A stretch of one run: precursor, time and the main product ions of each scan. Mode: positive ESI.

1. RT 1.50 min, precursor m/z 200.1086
84.0125 (17)
84.9966 (35)
94.9822 (7)
95.0298 (20)
102.0252 (9)
130.0237 (100)
200.1084 (63)

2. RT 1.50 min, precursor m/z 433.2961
84.0124 (4)
88.0807 (18)
130.0239 (8)
171.1272 (20)
200.1087 (69)
201.1119 (8)
217.1366 (100)
218.1399 (13)

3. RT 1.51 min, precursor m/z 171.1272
71.0511 (4)
83.0285 (4)
84.0127 (100)
86.0290 (13)
88.0804 (8)
96.0159 (4)
126.1040 (4)
128.0275 (5)
142.0475 (4)
152.0438 (5)
156.1149 (69)

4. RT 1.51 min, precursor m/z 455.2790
152.0079 (17)
194.0949 (8)
217.1364 (7)
221.1088 (24)
222.0928 (6)
239.1201 (100)
240.1230 (13)

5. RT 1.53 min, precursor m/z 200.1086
84.0124 (19)
84.9968 (31)
88.0814 (4)
94.9826 (7)
95.0298 (20)
102.0257 (12)
130.0236 (100)
172.1111 (5)
200.1087 (63)

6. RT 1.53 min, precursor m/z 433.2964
84.0126 (5)
88.0806 (18)
130.0239 (8)
171.1273 (20)
200.1089 (68)
201.1125 (7)
217.1368 (100)
218.1399 (12)

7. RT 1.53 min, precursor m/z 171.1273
68.9984 (4)
71.0542 (5)
84.0127 (100)
85.0171 (5)
86.0279 (36)
88.0826 (5)
91.0226 (9)
96.0152 (5)
107.0558 (6)
109.0732 (4)
124.0529 (4)
126.0084 (5)
126.1014 (6)
156.1147 (86)
160.0048 (4)

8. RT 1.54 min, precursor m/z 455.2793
152.0082 (18)
194.0960 (9)
217.1368 (7)
221.1082 (28)
222.0945 (5)
239.1200 (100)
240.1228 (12)

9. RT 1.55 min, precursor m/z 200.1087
84.0124 (16)
84.9970 (36)
88.0807 (5)
94.9832 (6)
95.0300 (23)
102.0252 (14)
130.0238 (100)
131.0266 (5)
172.1111 (6)
200.1088 (69)

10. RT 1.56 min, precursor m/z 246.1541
84.9967 (100)
86.0015 (5)
144.0776 (13)
187.0757 (9)
246.1536 (11)

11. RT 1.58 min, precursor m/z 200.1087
84.0126 (17)
84.9966 (30)
94.9824 (5)
95.0299 (15)
102.0254 (11)
112.0108 (4)
130.0238 (100)
172.1125 (5)
200.1083 (73)

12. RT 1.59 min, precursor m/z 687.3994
217.1376 (10)
239.1201 (5)
291.1102 (16)
402.1455 (4)
471.2444 (100)
472.2479 (23)
493.2235 (5)

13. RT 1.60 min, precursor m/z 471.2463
123.9806 (18)
141.9924 (11)
160.0064 (11)
168.0462 (14)
171.1264 (11)
186.0605 (23)
200.1086 (22)
204.0715 (30)
211.0934 (10)
217.1367 (65)
222.0839 (26)
229.1043 (34)
239.1199 (16)
245.1010 (13)
247.1161 (17)
255.0893 (60)
273.0983 (64)
291.1094 (100)
292.1114 (16)
426.2220 (23)
453.2327 (24)
471.2452 (70)

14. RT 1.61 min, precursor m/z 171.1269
70.0320 (4)
71.0489 (5)
79.0213 (4)
81.0383 (5)
84.0127 (100)
85.0182 (5)
86.0278 (50)
88.0816 (7)
128.0457 (4)
138.9901 (6)
139.9768 (5)
152.9292 (5)
156.1147 (96)

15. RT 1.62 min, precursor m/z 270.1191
84.9968 (100)
86.0007 (6)
109.0001 (46)
127.0142 (14)
144.0773 (12)
173.0471 (4)
211.0405 (15)
213.0720 (14)
226.0796 (6)
244.0933 (8)
270.1216 (7)

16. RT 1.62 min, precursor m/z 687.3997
217.1373 (10)
239.1203 (5)
255.0903 (4)
273.0976 (5)
291.1098 (13)
402.1481 (4)
453.2335 (7)
471.2441 (100)
472.2489 (28)
473.2541 (5)
493.2293 (4)

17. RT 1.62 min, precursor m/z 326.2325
95.0298 (51)
223.1627 (100)
224.1657 (10)
282.2409 (17)

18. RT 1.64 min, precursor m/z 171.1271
68.9996 (5)
70.0317 (5)
81.0374 (5)
84.0130 (100)
86.0287 (26)
88.0810 (12)
96.0369 (5)
105.0437 (5)
107.0564 (9)
112.0469 (8)
121.9647 (4)
123.0486 (7)
126.1021 (6)
130.0385 (5)
156.1144 (82)

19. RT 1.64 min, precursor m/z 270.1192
83.0170 (8)
84.9971 (100)
85.9999 (8)
108.9998 (58)
110.0045 (6)
127.0131 (10)
136.0361 (4)
144.0777 (8)
173.0492 (6)
211.0401 (19)
212.0403 (4)
213.0690 (7)
226.0832 (8)
244.0909 (8)
270.1183 (9)

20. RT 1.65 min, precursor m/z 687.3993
217.1370 (11)
239.1197 (6)
255.0842 (4)
273.0975 (6)
291.1081 (10)
453.2311 (6)
471.2442 (100)
472.2485 (26)
473.2447 (5)
493.2282 (5)

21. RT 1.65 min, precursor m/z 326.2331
95.0300 (64)
127.0053 (5)
179.1336 (5)
223.1626 (100)
224.1662 (9)
225.0872 (4)
282.2389 (13)

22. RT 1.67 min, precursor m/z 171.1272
79.0228 (5)
84.0129 (100)
86.0284 (8)
88.0797 (14)
91.0234 (13)
96.0129 (5)
109.0348 (4)
156.1151 (26)

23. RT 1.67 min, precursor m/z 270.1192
84.9970 (100)
85.9997 (5)
109.0002 (57)
127.0131 (17)
144.0773 (5)
173.0502 (4)
211.0424 (16)
213.0701 (7)
226.0775 (5)
270.1185 (8)

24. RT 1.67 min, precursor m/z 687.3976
200.1096 (4)
217.1369 (12)
239.1203 (8)
261.1042 (4)
273.0984 (5)
291.1100 (8)
402.1504 (4)
426.2270 (4)
453.2346 (6)
471.2446 (100)
472.2468 (24)
493.2282 (5)

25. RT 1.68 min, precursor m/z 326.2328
95.0301 (58)
127.0066 (5)
179.1339 (5)
223.1623 (100)
224.1665 (13)
225.0864 (5)
282.2410 (14)

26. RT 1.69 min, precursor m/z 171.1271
81.0357 (7)
83.0185 (5)
84.0122 (100)
84.9276 (4)
86.0289 (8)
87.9840 (5)
88.0811 (14)
91.0237 (9)
96.0506 (5)
104.9756 (4)
121.9646 (7)
139.9753 (7)
156.1151 (23)
169.0540 (5)

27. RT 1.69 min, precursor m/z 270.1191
84.9968 (100)
85.9993 (7)
108.9998 (42)
127.0122 (16)
136.0369 (7)
144.0772 (10)
211.0406 (16)
213.0737 (5)
270.1168 (6)

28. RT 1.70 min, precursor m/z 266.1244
77.0052 (5)
84.9970 (100)
103.0238 (7)
105.0049 (34)
105.0396 (5)
109.0003 (15)
120.0542 (21)
123.0201 (5)
136.0368 (9)
144.0759 (15)
207.0452 (9)
266.1213 (8)

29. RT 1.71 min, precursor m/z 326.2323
95.0298 (70)
96.0334 (4)
127.0061 (8)
130.0412 (4)
223.1625 (100)
224.1655 (12)
225.0872 (10)
282.2408 (17)

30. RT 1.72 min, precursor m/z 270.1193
84.9967 (100)
86.0005 (4)
108.9996 (32)
127.0121 (19)
136.0375 (5)
144.0774 (11)
211.0413 (14)
270.1170 (11)

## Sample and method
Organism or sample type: Chlorophyllum brunneum
Acquired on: impact HD
This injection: extract: methanol; material: mushroom fruiting body tissue; setting: wild collected, mushroom festival, rural
Dataset: Mount Pisgah Mushrooms 2019 Samples
